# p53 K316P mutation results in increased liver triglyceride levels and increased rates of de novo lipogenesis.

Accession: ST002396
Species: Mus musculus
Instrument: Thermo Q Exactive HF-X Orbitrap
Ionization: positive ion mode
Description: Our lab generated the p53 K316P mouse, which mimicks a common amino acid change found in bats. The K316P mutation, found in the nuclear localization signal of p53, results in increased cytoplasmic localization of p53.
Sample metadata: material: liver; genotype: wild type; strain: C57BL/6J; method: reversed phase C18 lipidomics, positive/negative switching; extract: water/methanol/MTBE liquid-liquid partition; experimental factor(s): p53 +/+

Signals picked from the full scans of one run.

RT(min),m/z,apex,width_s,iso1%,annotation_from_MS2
11.67,603.5352,1.9e8,7,43,C39H72O5 [M+H-H2O]+
11.67,313.2738,1.2e8,5,23,C19H37O3+
11.67,612.5567,1.2e8,5,43,
11.67,638.5723,8.5e7,8,55,DG 36:2; C39H72O5 [M+NH4]+
11.67,892.6795,5.4e7,7,56,C52H95NO8P+
11.67,800.6562,4.0e7,4,-,
11.69,643.5276,2.1e8,7,44,
11.74,816.6481,4.9e8,7,53,PC 38:1; C46H90NO8P [M+H]+
11.74,790.6321,2.4e8,7,50,C44H89NO8P+
11.74,866.6637,1.9e8,5,55,
11.74,838.6302,5.8e7,7,55,C46H90NNaO8P+
11.76,835.6661,3.5e8,7,53,C47H93N2NaO6P+
11.76,851.6393,5.9e7,7,55,C47H93KN2O6P+
11.76,1630.3282,5.8e7,11,56,
11.78,813.6845,6.4e9,7,54,
11.78,1626.3630,8.5e8,5,104,
11.78,1648.3455,7.1e7,5,122,
11.78,795.6736,4.4e7,7,53,
11.81,819.6949,3.7e7,7,50,
11.83,1600.3475,5.9e8,7,103,
11.83,1622.3328,3.6e7,8,106,
11.85,842.6635,1.4e8,8,53,PC 40:2; C48H92NO8P [M+H]+
11.87,787.6692,7.7e9,8,50,
11.87,1574.3324,1.3e9,6,102,
11.87,1596.3148,6.8e7,7,105,
11.87,769.6587,6.4e7,8,50,
11.87,628.6029,5.1e7,9,49,C42H78NO2+
11.91,809.6512,3.5e8,8,47,
11.91,825.6239,5.2e7,8,55,
11.91,774.6014,4.3e7,8,53,C43H85NO8P+
11.91,576.5715,4.1e7,7,40,
11.91,633.5823,3.5e7,8,45,
11.94,792.6711,1.2e8,7,56,
11.94,602.5873,9.9e7,7,44,
11.94,630.6184,4.6e7,7,50,
11.94,642.5802,3.8e7,7,43,
11.96,832.6640,9.0e7,5,55,
11.98,680.5826,4.7e7,5,47,C41H78NO6+
12.00,766.6560,4.0e8,7,53,C46H89NO8 [M+H-H2O]+
12.00,806.6484,3.2e8,7,52,
